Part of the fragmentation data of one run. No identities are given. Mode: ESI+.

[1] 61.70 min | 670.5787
653.891 [20], 652.701 [999], 634.720 [109], 610.498 [14], 518.456 [12], 492.372 [20], 426.714 [16], 385.333 [33],
348.288 [24], 311.283 [21], 283.206 [23], 268.306 [14]

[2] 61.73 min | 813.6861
795.690 [242], 784.153 [11], 754.595 [150], 726.566 [17], 633.801 [19], 628.683 [16], 185.023 [21], 184.008 [999]

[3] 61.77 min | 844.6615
835.634 [34], 831.269 [24], 826.796 [23], 801.710 [29], 800.276 [21], 789.415 [78], 788.370 [481], 787.490 [43],
786.291 [22], 785.565 [999], 784.296 [25], 703.343 [27], 661.644 [22], 660.928 [22], 659.677 [78], 644.714 [27],
642.743 [19], 637.715 [17], 635.382 [19], 558.515 [18], 546.453 [30], 520.444 [22], 508.187 [26], 503.256 [17],
464.390 [41], 186.086 [34], 185.092 [131], 184.088 [549]

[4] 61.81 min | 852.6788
843.532 [52], 834.764 [39], 794.758 [52], 793.667 [459], 792.676 [38], 770.625 [67], 765.643 [47], 756.227 [16],
754.648 [17], 711.680 [588], 710.758 [37], 669.579 [48], 667.641 [51], 645.818 [35], 632.950 [17], 566.607 [24],
565.759 [25], 492.393 [16], 185.987 [90], 185.055 [282], 184.007 [999]

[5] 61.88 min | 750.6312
750.637 [31], 732.560 [19], 653.556 [18], 627.628 [10], 626.634 [17], 512.461 [12], 511.478 [14], 390.386 [21],
387.382 [17], 364.345 [25], 186.014 [121], 185.005 [278], 184.019 [999]

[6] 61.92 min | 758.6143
750.559 [79], 741.430 [72], 740.591 [90], 737.935 [34], 730.760 [78], 699.394 [180], 660.699 [30], 644.947 [47],
635.521 [274], 634.695 [236], 633.719 [34], 617.790 [35], 613.664 [56], 612.743 [33], 589.833 [43], 562.977 [23],
536.976 [69], 503.247 [40], 463.159 [42], 462.456 [31], 414.240 [57], 408.447 [42], 392.407 [158], 372.370 [46],
366.347 [29], 294.252 [143], 184.056 [999], 174.040 [28]

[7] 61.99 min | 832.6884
820.693 [262], 814.978 [487], 806.028 [235], 804.762 [96], 802.300 [249], 789.595 [424], 788.831 [112], 774.818 [157],
773.677 [999], 745.676 [335], 709.956 [68], 708.703 [152], 686.925 [231], 648.470 [81], 623.496 [318], 621.313 [355],
618.797 [106], 580.611 [180], 567.461 [64], 493.170 [61], 443.395 [172], 430.445 [100], 348.234 [138], 317.248 [78],
207.177 [64], 184.163 [510]

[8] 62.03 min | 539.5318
522.354 [433], 521.623 [454], 483.314 [175], 387.379 [154], 327.296 [176], 298.286 [617], 283.218 [999], 282.349 [840],
281.274 [339], 263.321 [129], 258.304 [218], 240.249 [72], 226.176 [775], 225.052 [106], 222.189 [160], 208.993 [146],
194.225 [84], 193.096 [115], 184.211 [133], 170.172 [119], 169.027 [421], 156.180 [168], 155.177 [226], 142.108 [78],
141.102 [161], 123.048 [193], 115.114 [77], 99.115 [176]

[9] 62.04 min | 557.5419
539.797 [999], 530.065 [423], 516.506 [305], 485.530 [481], 434.308 [128], 287.015 [149], 264.110 [220], 226.103 [207],
183.096 [227]

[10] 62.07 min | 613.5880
613.582 [999], 604.947 [76], 596.691 [56], 595.656 [110], 535.215 [49], 447.362 [58], 425.521 [60], 409.454 [74],
395.417 [61], 371.233 [353], 357.213 [77], 355.761 [189], 315.314 [388], 297.229 [364], 291.110 [56], 281.315 [395],
273.267 [67], 235.127 [51], 225.217 [66], 223.221 [52], 205.109 [71], 201.101 [46], 183.174 [78], 178.857 [54],
177.194 [66], 175.028 [109], 143.187 [56], 141.171 [103]

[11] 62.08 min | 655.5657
655.574 [999], 638.642 [48], 637.550 [456], 581.614 [30], 563.593 [35], 546.995 [28], 387.360 [102], 385.329 [325],
371.296 [67], 367.355 [27], 341.317 [82], 329.189 [73], 317.394 [22], 315.230 [51], 312.218 [25], 311.187 [609],
297.280 [38], 295.217 [28], 293.161 [246], 283.154 [41], 269.227 [124], 267.231 [25], 255.156 [28], 227.148 [49],
223.174 [36], 215.029 [27], 213.148 [75], 185.142 [21]

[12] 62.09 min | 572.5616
555.549 [514], 554.639 [999], 528.450 [442], 355.144 [298], 184.058 [250]

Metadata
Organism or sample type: Homo sapiens
Instrument: LTQ Orbitrap Velos
Sample: strain: Calu-3; extract: MPLEx chloroform/methanol, organic phase (lipids); time: 7 h; treatment: mock infection; material: cultured lung cells, lipid extract; method: lipidomics LC-MS/MS, positive mode, C18 column, LTQ Orbitrap Velos
Project: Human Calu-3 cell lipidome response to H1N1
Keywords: omics, lipidomics, H7N9
